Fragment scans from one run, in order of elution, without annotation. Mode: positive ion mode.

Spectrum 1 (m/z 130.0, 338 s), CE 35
mz = 129.7
relative abundance = 100

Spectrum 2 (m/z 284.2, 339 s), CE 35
mz = 283.9 265.9 267.0
relative abundance = 100 2 1

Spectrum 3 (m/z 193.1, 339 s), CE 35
mz = 192.8
relative abundance = 100

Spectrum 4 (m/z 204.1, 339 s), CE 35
mz = 203.7 185.7 157.8 186.8
relative abundance = 100 10 1 1

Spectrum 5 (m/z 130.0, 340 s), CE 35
mz = 129.7 121.0 97.9
relative abundance = 100 1 1

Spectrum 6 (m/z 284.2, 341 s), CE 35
mz = 283.9 266.0 267.0
relative abundance = 100 2 1

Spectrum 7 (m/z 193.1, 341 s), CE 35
mz = 192.9
relative abundance = 100

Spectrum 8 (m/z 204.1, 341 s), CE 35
mz = 203.8 185.7 186.8 157.9
relative abundance = 100 9 1 1

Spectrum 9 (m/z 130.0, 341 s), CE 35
mz = 129.7 111.9 97.9
relative abundance = 100 1 1

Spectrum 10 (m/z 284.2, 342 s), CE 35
mz = 283.9 265.9 267.0
relative abundance = 100 2 1

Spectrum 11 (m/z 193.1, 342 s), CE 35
mz = 192.9
relative abundance = 100

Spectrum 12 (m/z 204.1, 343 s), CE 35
mz = 203.7 185.7 186.7 157.9
relative abundance = 100 9 1 1

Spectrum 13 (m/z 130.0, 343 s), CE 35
mz = 129.7 101.9 85.9
relative abundance = 100 1 1

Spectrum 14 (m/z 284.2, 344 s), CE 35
mz = 283.9 266.0 267.0
relative abundance = 100 2 1

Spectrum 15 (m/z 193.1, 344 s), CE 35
mz = 192.9
relative abundance = 100

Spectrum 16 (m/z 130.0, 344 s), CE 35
mz = 129.7 120.9
relative abundance = 100 1

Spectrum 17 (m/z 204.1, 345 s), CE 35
mz = 203.7 185.8 186.7
relative abundance = 100 8 2

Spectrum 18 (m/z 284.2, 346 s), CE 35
mz = 283.9 266.0 266.9 141.8
relative abundance = 100 2 1 1

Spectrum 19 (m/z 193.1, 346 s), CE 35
mz = 192.8
relative abundance = 100

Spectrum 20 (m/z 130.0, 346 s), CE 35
mz = 129.7 96.9
relative abundance = 100 1

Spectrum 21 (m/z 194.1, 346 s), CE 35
mz = 193.8 165.8
relative abundance = 100 4

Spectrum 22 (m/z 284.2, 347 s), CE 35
mz = 283.9 266.0 141.8 266.9
relative abundance = 100 2 2 1

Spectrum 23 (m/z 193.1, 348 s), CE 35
mz = 192.8
relative abundance = 100

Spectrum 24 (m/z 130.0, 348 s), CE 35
mz = 129.7 101.9 88.9 112.0 73.9
relative abundance = 100 1 1 1 1

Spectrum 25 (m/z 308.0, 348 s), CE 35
mz = 307.7 265.8 290.8 289.9 279.8
relative abundance = 100 3 1 1 1

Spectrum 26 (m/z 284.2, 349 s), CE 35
mz = 283.9 266.0 141.7 267.0
relative abundance = 100 2 2 1

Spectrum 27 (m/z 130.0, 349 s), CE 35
mz = 129.7
relative abundance = 100

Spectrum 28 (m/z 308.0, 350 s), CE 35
mz = 307.7 265.7 289.7 290.8 266.7
relative abundance = 100 3 1 1 1

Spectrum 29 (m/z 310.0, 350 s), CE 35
mz = 309.7 267.7 291.7
relative abundance = 100 3 1

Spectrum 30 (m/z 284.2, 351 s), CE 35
mz = 283.9 141.9 265.9 267.0
relative abundance = 100 3 3 1

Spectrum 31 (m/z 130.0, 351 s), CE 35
mz = 129.7 118.9 72.0 101.0
relative abundance = 100 1 1 1

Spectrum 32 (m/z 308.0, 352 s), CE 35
mz = 307.7 265.7 289.7 290.8 266.8
relative abundance = 100 3 1 1 1

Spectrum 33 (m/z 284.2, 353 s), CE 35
mz = 283.9 141.8 265.9 267.0
relative abundance = 100 4 3 1

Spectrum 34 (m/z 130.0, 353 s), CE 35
mz = 129.7 121.0 97.9
relative abundance = 100 1 1

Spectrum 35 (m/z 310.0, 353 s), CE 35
mz = 309.7 267.7 291.7
relative abundance = 100 3 1

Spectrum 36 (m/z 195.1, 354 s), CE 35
mz = 194.8 166.8
relative abundance = 100 1

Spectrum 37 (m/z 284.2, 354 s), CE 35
mz = 283.9 141.8 265.9 267.0
relative abundance = 100 4 3 1

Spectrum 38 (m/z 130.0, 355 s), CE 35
mz = 129.7 127.8
relative abundance = 100 1

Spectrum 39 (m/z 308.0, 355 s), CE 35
mz = 307.8 265.7 290.8
relative abundance = 100 2 1

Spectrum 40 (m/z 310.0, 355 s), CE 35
mz = 309.7 267.7 291.8 292.8
relative abundance = 100 3 1 1

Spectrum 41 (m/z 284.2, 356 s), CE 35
mz = 283.9 141.8 266.0 266.9
relative abundance = 100 4 3 1

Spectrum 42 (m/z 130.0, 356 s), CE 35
mz = 129.7 112.9 111.9 87.9 124.9 121.9
relative abundance = 100 1 1 1 1 1

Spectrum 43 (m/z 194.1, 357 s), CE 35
mz = 193.8 165.8
relative abundance = 100 4

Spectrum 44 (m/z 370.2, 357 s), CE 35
mz = 190.6 352.3 172.7 369.8 334.9 207.8 238.0
relative abundance = 100 29 16 14 3 3 2

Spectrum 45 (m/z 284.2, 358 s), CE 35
mz = 283.8 141.7 266.0 267.0
relative abundance = 100 4 3 1

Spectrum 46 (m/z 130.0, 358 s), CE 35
mz = 129.7 111.9 98.0 59.9 88.0
relative abundance = 100 1 1 1 1

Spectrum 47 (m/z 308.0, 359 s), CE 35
mz = 307.7 265.7 289.7 290.9
relative abundance = 100 3 1 1

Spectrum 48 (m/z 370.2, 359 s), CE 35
mz = 190.7 352.6 172.7 369.8 351.9 334.8 207.8 144.6 324.8
relative abundance = 100 23 18 13 7 4 4 2 2

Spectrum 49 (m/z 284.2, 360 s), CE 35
mz = 283.9 141.9 265.9 267.0
relative abundance = 100 4 3 1

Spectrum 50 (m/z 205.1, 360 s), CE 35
mz = 204.8 187.9
relative abundance = 100 4

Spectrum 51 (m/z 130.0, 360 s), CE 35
mz = 129.7 111.9 101.9 121.1
relative abundance = 100 1 1 1

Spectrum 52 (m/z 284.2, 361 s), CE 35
mz = 266.9 141.7 142.8 267.9 224.8 238.8 226.8 243.6 240.4 242.8 249.0 264.8 168.8 263.5 256.7 154.8 166.9 124.8
relative abundance = 100 39 39 12 8 6 5 5 4 4 4 3 3 3 3 3 2 2

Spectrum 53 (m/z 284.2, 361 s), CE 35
mz = 283.9 141.9 265.9 267.0
relative abundance = 100 3 2 1

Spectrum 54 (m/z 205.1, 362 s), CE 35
mz = 204.8 187.9
relative abundance = 100 4

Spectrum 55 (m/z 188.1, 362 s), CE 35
mz = 187.9
relative abundance = 100

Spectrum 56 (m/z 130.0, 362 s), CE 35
mz = 129.7 126.9
relative abundance = 100 1

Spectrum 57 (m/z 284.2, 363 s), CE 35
mz = 283.9 141.8 266.0 267.0
relative abundance = 100 3 2 1

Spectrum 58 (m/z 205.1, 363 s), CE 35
mz = 204.8 187.8
relative abundance = 100 4

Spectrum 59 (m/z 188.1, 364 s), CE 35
mz = 187.9
relative abundance = 100

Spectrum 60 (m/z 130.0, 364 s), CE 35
mz = 129.7 125.0 112.0 97.9
relative abundance = 100 1 1 1

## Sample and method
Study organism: Solanum lycopersicum
Instrument: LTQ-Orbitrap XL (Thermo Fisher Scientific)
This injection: cultivar: Micro-Tom; tissue: fruit; ecotype: Micro-Tom; organism: Solanum lycopersicum; dev stage: stage 2 fruit
Dataset: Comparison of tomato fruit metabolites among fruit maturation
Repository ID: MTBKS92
